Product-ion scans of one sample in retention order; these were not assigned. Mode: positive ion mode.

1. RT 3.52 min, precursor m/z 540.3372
• 86.049|999
• 296.142|283
• 245.164|234
• 199.154|188
• 195.059|177
• 538.205|139
• 409.236|136
• 381.239|134
• 268.146|133
• 537.220|90
• 227.153|85
• 188.042|77
• 297.146|75
• 155.048|72
• 183.046|67
• 132.063|60
• 120.041|60
• 246.170|51
• 87.050|50
• 197.103|50
• 537.326|44
• 163.007|42
• 154.088|41
• 170.124|41
• 166.014|37
• 255.091|36
• 520.188|35
• 224.075|33
• 282.099|33
• 216.077|32
• 253.132|32
• 410.240|32
• 365.135|32
• 171.120|31
• 204.073|31
• 521.231|31

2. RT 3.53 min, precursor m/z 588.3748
• 245.106|999
• 217.109|789
• 229.131|370
• 358.201|353
• 586.269|273
• 585.267|248
• 211.119|228
• 183.118|214
• 246.109|168
• 86.049|166
• 120.041|161
• 70.014|146
• 195.059|143
• 218.110|130
• 588.379|112
• 226.094|110
• 586.364|93
• 213.135|88
• 185.135|83
• 233.139|76
• 263.120|76
• 163.006|75
• 253.131|75
• 359.204|70
• 231.147|69
• 230.134|68
• 261.142|60
• 110.030|60
• 457.275|54
• 264.106|53
• 195.159|53
• 570.211|53
• 168.108|51
• 177.026|49
• 72.030|49
• 247.120|49

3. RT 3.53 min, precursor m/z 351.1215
• 147.009|999
• 280.116|335
• 119.008|202
• 349.140|157
• 248.117|136
• 148.009|130
• 325.143|125
• 120.040|117
• 217.075|106
• 95.999|83
• 334.131|83
• 335.099|80
• 333.108|78
• 188.043|75
• 349.175|73
• 136.039|69
• 306.097|69
• 189.068|68
• 149.041|65
• 202.059|65
• 242.093|64
• 227.073|64
• 308.119|62
• 276.080|61
• 294.090|61
• 281.115|60
• 239.071|60
• 278.097|59
• 178.054|59
• 240.077|58
• 164.073|57
• 241.074|55
• 151.042|55
• 283.084|55
• 91.008|54
• 238.063|54

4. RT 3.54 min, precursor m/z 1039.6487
• 1039.653|999
• 793.526|596
• 680.436|567
• 609.398|402
• 794.525|300
• 310.194|294
• 510.328|284
• 1037.537|277
• 1037.427|274
• 591.385|274
• 1037.468|261
• 906.612|241
• 1036.474|241
• 1036.573|239
• 581.370|233
• 411.253|167
• 492.314|165
• 439.201|163
• 681.442|152
• 1036.423|148
• 807.542|147
• 409.269|143
• 163.008|141
• 597.396|134
• 694.446|128
• 907.603|125
• 511.322|111
• 631.374|111
• 381.275|109
• 159.060|107
• 484.313|105
• 1036.375|105
• 211.118|103
• 86.047|103
• 410.260|102
• 247.097|100

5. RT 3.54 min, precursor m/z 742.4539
• 441.300|999
• 211.118|949
• 183.120|720
• 155.047|510
• 742.454|493
• 324.213|444
• 625.372|392
• 399.193|353
• 302.133|321
• 231.147|309
• 512.283|292
• 442.304|240
• 127.047|239
• 284.121|234
• 484.285|212
• 597.374|206
• 371.198|166
• 245.106|147
• 86.048|145
• 626.377|134
• 217.108|133
• 212.121|115
• 370.200|112
• 740.325|111
• 120.041|111
• 598.378|100
• 739.366|96
• 740.278|95
• 513.284|93
• 359.165|92
• 400.193|87
• 184.123|84
• 325.215|83
• 739.408|81
• 274.135|75
• 739.305|72

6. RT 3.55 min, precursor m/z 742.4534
• 441.300|999
• 211.118|852
• 183.119|818
• 155.047|531
• 742.454|396
• 324.214|384
• 231.149|311
• 302.132|289
• 625.375|266
• 127.047|262
• 399.193|261
• 512.284|240
• 484.286|223
• 442.302|215
• 120.041|208
• 284.118|202
• 212.120|201
• 597.376|197
• 86.049|174
• 371.200|142
• 739.330|141
• 626.376|134
• 740.318|127
• 740.275|127
• 163.006|119
• 245.106|117
• 513.287|106
• 739.294|106
• 740.366|102
• 740.423|95
• 274.133|89
• 217.109|83
• 739.385|79
• 358.200|78
• 370.199|78
• 227.150|70

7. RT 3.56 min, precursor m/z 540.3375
• 86.049|999
• 195.058|212
• 296.144|191
• 245.164|190
• 268.144|172
• 409.237|152
• 207.086|146
• 199.153|133
• 538.220|130
• 381.240|118
• 120.041|88
• 538.292|82
• 537.247|75
• 256.075|71
• 297.140|70
• 87.052|66
• 136.036|63
• 226.095|58
• 537.180|57
• 537.305|52
• 183.047|50
• 227.150|50
• 163.008|49
• 270.096|48
• 188.044|45
• 80.984|44
• 522.237|43
• 154.087|43
• 132.064|40
• 235.089|40
• 235.127|39
• 202.063|36
• 177.023|36
• 72.029|36
• 182.089|36
• 410.240|35

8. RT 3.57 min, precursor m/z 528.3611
• 171.118|999
• 154.088|912
• 341.230|230
• 323.218|185
• 172.121|108
• 155.092|99
• 305.206|64
• 342.233|62
• 324.210|52
• 306.193|48
• 170.086|47
• 195.059|37
• 153.104|31
• 526.230|22

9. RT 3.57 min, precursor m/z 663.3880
• 663.389|999
• 166.091|152
• 194.090|127
• 661.289|119
• 313.178|96
• 136.039|93
• 86.049|93
• 228.147|93
• 660.273|85
• 329.159|79
• 70.013|76
• 120.040|72
• 408.216|70
• 317.134|69
• 660.382|69
• 195.058|68
• 337.092|64
• 568.342|59
• 163.008|54
• 183.118|54
• 176.039|53
• 660.319|52
• 410.236|50
• 177.025|43
• 114.088|42
• 156.042|42
• 436.211|42
• 142.050|41
• 289.137|41
• 341.174|41
• 569.353|40
• 618.371|39
• 330.164|38
• 245.098|37
• 340.106|36
• 660.224|36

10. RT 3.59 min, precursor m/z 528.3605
• 171.117|999
• 154.089|898
• 323.218|199
• 341.229|187
• 172.119|132
• 155.092|87
• 195.059|81
• 324.217|76
• 526.224|74
• 445.145|73
• 86.049|58
• 196.066|53
• 170.086|51
• 153.105|47
• 306.191|43
• 305.206|42
• 342.234|42
• 525.228|39
• 255.090|39
• 120.039|39
• 163.005|38
• 526.174|34
• 157.100|32
• 446.150|32
• 227.095|30
• 137.022|29
• 152.071|28
• 525.191|28
• 125.056|27
• 299.088|27
• 140.069|26
• 463.160|26
• 526.315|25
• 168.070|25
• 136.037|25
• 282.124|24

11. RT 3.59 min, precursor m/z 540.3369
• 86.049|999
• 245.164|408
• 296.141|257
• 207.086|173
• 381.239|143
• 199.154|118
• 268.146|108
• 409.237|95
• 195.059|84
• 226.095|84
• 155.047|82
• 538.220|60
• 183.048|57
• 227.152|55
• 246.166|49
• 140.106|45
• 297.147|44
• 132.064|44
• 151.089|40
• 537.221|36
• 285.170|36
• 87.053|36
• 120.041|34
• 339.187|33
• 537.268|32
• 255.093|31
• 269.147|29
• 410.238|25
• 228.154|23
• 163.004|21
• 244.074|20
• 70.012|20

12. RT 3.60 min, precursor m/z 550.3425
• 550.343|999
• 363.213|574
• 364.217|158
• 195.059|157
• 548.235|137
• 86.049|117
• 547.244|97
• 547.209|84
• 547.348|71
• 163.005|62
• 150.056|58
• 194.089|56
• 208.087|55
• 329.159|54
• 209.099|52
• 70.013|50
• 120.041|46
• 152.073|45
• 110.027|45
• 159.058|45
• 136.040|44
• 190.056|44
• 180.074|44
• 207.087|44
• 152.037|43
• 210.088|42
• 504.236|40
• 183.119|39
• 209.064|39
• 137.021|39
• 80.984|36
• 192.072|36
• 357.140|36
• 295.161|36
• 246.097|35
• 249.108|35

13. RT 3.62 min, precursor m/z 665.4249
• 338.194|999
• 86.049|880
• 451.285|880
• 423.288|518
• 310.197|266
• 215.114|242
• 452.289|222
• 339.197|205
• 550.358|198
• 116.030|189
• 424.289|143
• 185.135|133
• 663.389|119
• 199.152|95
• 213.134|77
• 551.362|62
• 311.199|55
• 227.151|52
• 522.361|52
• 87.051|48
• 197.102|46
• 225.100|45
• 453.291|43
• 326.227|37
• 216.115|37
• 228.149|32
• 663.258|31
• 663.300|30
• 340.200|30
• 72.030|28
• 397.198|28
• 166.091|28
• 425.196|28
• 662.266|27
• 120.040|24
• 200.157|24

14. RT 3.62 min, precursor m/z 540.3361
• 86.049|999
• 245.165|288
• 296.144|266
• 195.060|190
• 268.147|177
• 199.155|173
• 207.086|151
• 409.235|146
• 381.238|139
• 538.197|131
• 538.235|126
• 120.041|101
• 226.094|95
• 537.309|94
• 140.106|90
• 183.047|78
• 227.151|75
• 537.231|62
• 410.236|59
• 80.984|55
• 227.111|53
• 297.147|53
• 163.006|50
• 87.053|49
• 246.165|47
• 298.157|44
• 268.082|41
• 269.146|40
• 114.084|37
• 229.070|36
• 151.042|36
• 110.030|36
• 291.095|35
• 382.244|34
• 537.196|34
• 219.091|34

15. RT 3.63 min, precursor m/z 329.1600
• 329.161|999
• 137.023|533
• 293.136|259
• 161.027|210
• 327.118|195
• 123.004|187
• 327.157|181
• 145.063|180
• 143.048|173
• 284.107|154
• 213.065|150
• 253.100|149
• 80.984|143
• 147.048|142
• 310.092|142
• 105.029|141
• 216.078|140
• 189.062|136
• 234.080|134
• 237.105|134
• 270.092|134
• 265.100|130
• 283.125|130
• 275.124|130
• 285.133|129
• 249.110|129
• 117.027|128
• 173.067|128
• 237.074|128
• 151.043|124
• 119.009|123
• 256.079|122
• 267.109|122
• 239.075|121
• 175.047|121
• 269.124|119

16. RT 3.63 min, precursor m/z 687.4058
• 687.408|999
• 590.355|70
• 685.343|63
• 684.355|62
• 685.282|55
• 684.292|49
• 86.050|43
• 544.349|37
• 120.040|35
• 195.061|35
• 184.080|33
• 591.354|29
• 572.343|28
• 428.185|27
• 136.038|26
• 211.119|26
• 110.028|24
• 227.081|23
• 491.281|23
• 330.118|21
• 355.114|20
• 177.025|20
• 228.086|20
• 245.104|18
• 207.039|18
• 372.177|17
• 229.129|17
• 215.082|17
• 289.104|17
• 288.111|16
• 163.006|16
• 263.124|16
• 313.133|16
• 227.110|15
• 279.114|15
• 156.045|15

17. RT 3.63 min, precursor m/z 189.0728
• 146.048|999
• 145.040|981
• 189.074|794
• 107.016|376
• 147.056|328
• 147.030|310
• 132.031|281
• 108.026|277
• 131.023|267
• 95.004|224
• 133.037|221
• 146.025|214
• 160.042|204
• 161.076|190
• 121.034|179
• 148.039|169
• 159.058|158
• 130.028|151
• 174.056|143
• 144.042|135
• 162.060|130
• 122.023|115
• 161.045|100
• 155.027|99
• 171.059|98
• 119.027|92
• 125.031|85
• 103.010|84
• 115.012|82
• 93.000|80
• 92.005|78
• 96.001|77
• 120.042|72
• 143.039|72
• 134.023|70
• 158.049|68

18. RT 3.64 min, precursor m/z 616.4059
• 98.051|999
• 273.141|696
• 245.144|655
• 386.234|588
• 616.408|559
• 215.128|427
• 485.308|313
• 271.124|286
• 540.003|256
• 614.275|228
• 613.269|220
• 614.230|202
• 195.058|198
• 227.128|184
• 274.146|184
• 120.040|157
• 246.145|152
• 86.049|150
• 214.080|149
• 150.057|135
• 558.015|120
• 163.006|105
• 477.980|103
• 387.234|90
• 136.040|88
• 227.089|82
• 277.137|81
• 272.131|79
• 197.100|76
• 314.137|74
• 177.023|73
• 486.306|73
• 229.130|72
• 249.139|71
• 183.120|69
• 244.075|66

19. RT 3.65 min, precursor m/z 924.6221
• 924.621|999
• 680.438|564
• 310.197|463
• 510.325|426
• 609.397|360
• 409.272|315
• 793.526|300
• 492.315|292
• 591.386|267
• 681.443|230
• 581.366|193
• 393.240|182
• 211.118|156
• 794.528|146
• 381.275|141
• 411.251|140
• 511.330|139
• 197.101|136
• 610.402|130
• 484.310|109
• 592.388|107
• 694.455|98
• 272.142|90
• 493.314|87
• 589.299|77
• 466.296|73
• 410.277|70
• 311.199|69
• 371.215|68
• 582.367|61
• 482.330|61
• 385.233|61
• 682.442|58
• 922.478|55
• 282.200|51
• 765.531|49

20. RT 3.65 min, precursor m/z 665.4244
• 86.048|999
• 451.286|955
• 338.194|915
• 423.288|529
• 663.385|454
• 194.089|370
• 229.130|352
• 166.090|333
• 310.197|309
• 569.332|268
• 452.290|234
• 663.300|207
• 550.355|205
• 339.199|193
• 215.115|189
• 95.998|188
• 185.137|186
• 313.174|173
• 663.256|169
• 116.030|166
• 213.132|148
• 199.153|145
• 424.293|143
• 662.284|133
• 227.152|130
• 183.120|122
• 211.120|114
• 662.401|113
• 551.365|106
• 408.217|102
• 120.041|93
• 70.014|92
• 662.240|82
• 184.104|76
• 326.230|76
• 570.337|75

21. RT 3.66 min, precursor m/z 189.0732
• 146.049|999
• 145.040|987
• 189.074|755
• 147.056|533
• 132.030|296
• 95.004|214
• 131.022|196
• 147.032|172
• 107.017|113
• 118.027|106
• 187.061|100
• 121.035|96
• 108.025|94
• 133.035|90
• 130.029|88
• 148.039|81
• 162.057|76
• 144.045|75
• 159.058|74
• 122.020|74
• 156.035|72
• 171.059|71
• 174.055|68
• 119.012|67
• 161.043|66
• 160.041|65
• 91.008|64
• 161.072|60
• 117.020|59
• 170.053|58
• 104.006|57
• 106.022|56
• 173.042|52
• 160.065|50
• 120.002|50
• 146.025|48

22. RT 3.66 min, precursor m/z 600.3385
• 120.041|999
• 372.181|359
• 86.048|233
• 229.132|194
• 116.029|188
• 197.101|148
• 598.243|147
• 195.060|115
• 597.240|114
• 373.185|102
• 121.043|101
• 598.313|101
• 225.099|96
• 597.304|91
• 418.190|71
• 344.182|70
• 457.268|69
• 233.142|67
• 136.037|65
• 259.126|63
• 436.200|51
• 163.006|51
• 281.134|50
• 257.097|47
• 269.060|42
• 485.266|42
• 285.088|41
• 227.153|40
• 269.098|40
• 354.132|39
• 345.183|39
• 266.058|39
• 183.118|36
• 231.122|36
• 261.094|36
• 156.042|36

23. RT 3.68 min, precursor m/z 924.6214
• 924.622|999
• 680.437|663
• 310.197|647
• 510.325|438
• 793.525|357
• 409.272|303
• 492.313|284
• 609.399|281
• 591.387|233
• 681.440|226
• 393.239|218
• 581.370|194
• 197.101|191
• 794.527|171
• 211.118|156
• 411.252|155
• 922.506|126
• 311.199|114
• 381.275|113
• 511.327|112
• 694.453|107
• 610.401|104
• 484.309|100
• 385.237|95
• 592.392|90
• 272.143|89
• 371.219|87
• 410.279|85
• 652.438|77
• 682.447|72
• 493.319|71
• 183.121|61
• 662.423|56
• 765.526|56
• 516.340|53
• 921.439|53

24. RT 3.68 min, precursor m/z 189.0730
• 146.048|999
• 189.073|797
• 145.040|742
• 147.057|441
• 131.022|337
• 147.033|332
• 144.043|280
• 132.030|241
• 118.024|219
• 146.024|213
• 159.058|181
• 174.050|176
• 161.077|162
• 148.039|155
• 91.008|151
• 121.037|145
• 160.069|145
• 162.060|144
• 160.044|138
• 187.057|134
• 107.014|133
• 119.020|133
• 133.036|133
• 130.027|130
• 156.035|115
• 105.028|110
• 158.026|108
• 122.019|106
• 148.064|96
• 173.049|95
• 134.064|90
• 134.021|87
• 171.060|87
• 143.043|82
• 108.027|81
• 150.056|76

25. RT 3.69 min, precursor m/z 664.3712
• 664.374|999
• 86.049|271
• 229.131|242
• 451.283|239
• 338.194|220
• 423.289|189
• 166.091|158
• 662.321|118
• 662.271|100
• 194.090|89
• 310.196|86
• 215.113|85
• 551.286|84
• 569.329|83
• 661.397|77
• 661.275|76
• 408.220|75
• 661.339|69
• 339.198|62
• 120.040|60
• 116.030|54
• 195.059|52
• 95.999|52
• 185.133|49
• 163.009|46
• 452.283|46
• 230.132|46
• 313.172|44
• 136.038|43
• 211.119|40
• 322.162|39
• 213.132|38
• 197.099|37
• 550.361|37
• 183.119|37
• 193.072|36

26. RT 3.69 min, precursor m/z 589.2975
• 589.297|999
• 287.093|70
• 245.105|50
• 586.238|40
• 587.245|39
• 587.221|34
• 217.108|32
• 120.041|29
• 587.347|28
• 168.071|20
• 184.071|20
• 195.056|19
• 586.303|19
• 86.048|18
• 195.157|17
• 586.187|16
• 151.041|16
• 136.038|15
• 293.129|15
• 196.066|15
• 177.024|14
• 358.200|13
• 159.061|13
• 257.059|13
• 288.099|12
• 229.134|12
• 435.190|12
• 213.133|12
• 173.063|12
• 570.197|12
• 95.003|11
• 416.153|11
• 256.076|11
• 227.089|11
• 307.087|11
• 240.080|11

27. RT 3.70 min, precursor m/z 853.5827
• 609.396|999
• 853.586|668
• 439.285|599
• 237.135|583
• 538.360|390
• 851.421|348
• 851.484|339
• 338.232|311
• 98.051|308
• 722.487|286
• 850.488|281
• 850.381|268
• 520.343|265
• 610.403|257
• 850.445|246
• 239.152|243
• 607.383|212
• 850.315|212
• 589.300|195
• 851.549|190
• 440.288|181
• 539.366|178
• 211.116|170
• 163.005|166
• 211.155|166
• 120.040|161
• 183.119|160
• 181.141|159
• 851.287|156
• 421.273|139
• 416.184|136
• 536.336|135
• 338.193|130
• 86.049|124
• 339.236|118
• 136.038|114

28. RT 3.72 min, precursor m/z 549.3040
• 247.096|999
• 285.166|382
• 229.088|288
• 127.000|247
• 184.044|218
• 85.017|205
• 239.159|200
• 546.212|192
• 547.234|189
• 207.088|181
• 145.014|170
• 211.123|167
• 248.099|161
• 227.081|150
• 103.031|141
• 195.058|139
• 84.981|126
• 547.348|117
• 547.288|106
• 267.155|96
• 120.040|86
• 86.049|80
• 108.988|78
• 546.296|76
• 137.023|75
• 233.105|75
• 80.984|72
• 96.984|68
• 211.070|68
• 160.043|67
• 286.169|67
• 233.063|65
• 303.178|63
• 261.101|58
• 257.084|55
• 110.026|55

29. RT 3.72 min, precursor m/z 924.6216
• 924.622|999
• 680.440|450
• 793.523|384
• 310.197|356
• 510.325|287
• 609.393|264
• 492.311|200
• 922.506|199
• 581.369|190
• 681.444|190
• 409.273|176
• 411.255|159
• 393.239|150
• 922.442|141
• 591.384|139
• 794.528|134
• 610.405|131
• 197.101|128
• 921.522|122
• 922.359|114
• 589.291|111
• 921.435|109
• 484.307|107
• 326.228|103
• 86.049|100
• 183.121|96
• 213.132|96
• 922.015|94
• 163.007|90
• 921.392|87
• 511.322|85
• 377.172|84
• 211.118|83
• 592.393|82
• 493.315|81
• 311.198|80

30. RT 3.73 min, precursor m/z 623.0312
• 623.033|999
• 540.004|788
• 477.984|283
• 558.017|266
• 475.989|163
• 455.981|163
• 393.959|127
• 415.965|115
• 541.005|87
• 413.966|84
• 331.937|79
• 289.925|79
• 195.058|71
• 86.048|71
• 621.252|68
• 120.040|66
• 620.254|63
• 620.334|56
• 351.948|54
• 620.208|51
• 478.985|48
• 353.942|48
• 457.980|44
• 395.957|39
• 269.917|39

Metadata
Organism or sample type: Pseudomonas fluorescens
Acquired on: impact HD
This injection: time: day 2; extract: 50% methanol in water; material: ground coffee culture extract
Title: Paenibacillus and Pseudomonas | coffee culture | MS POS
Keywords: Coffee, Microbial culture
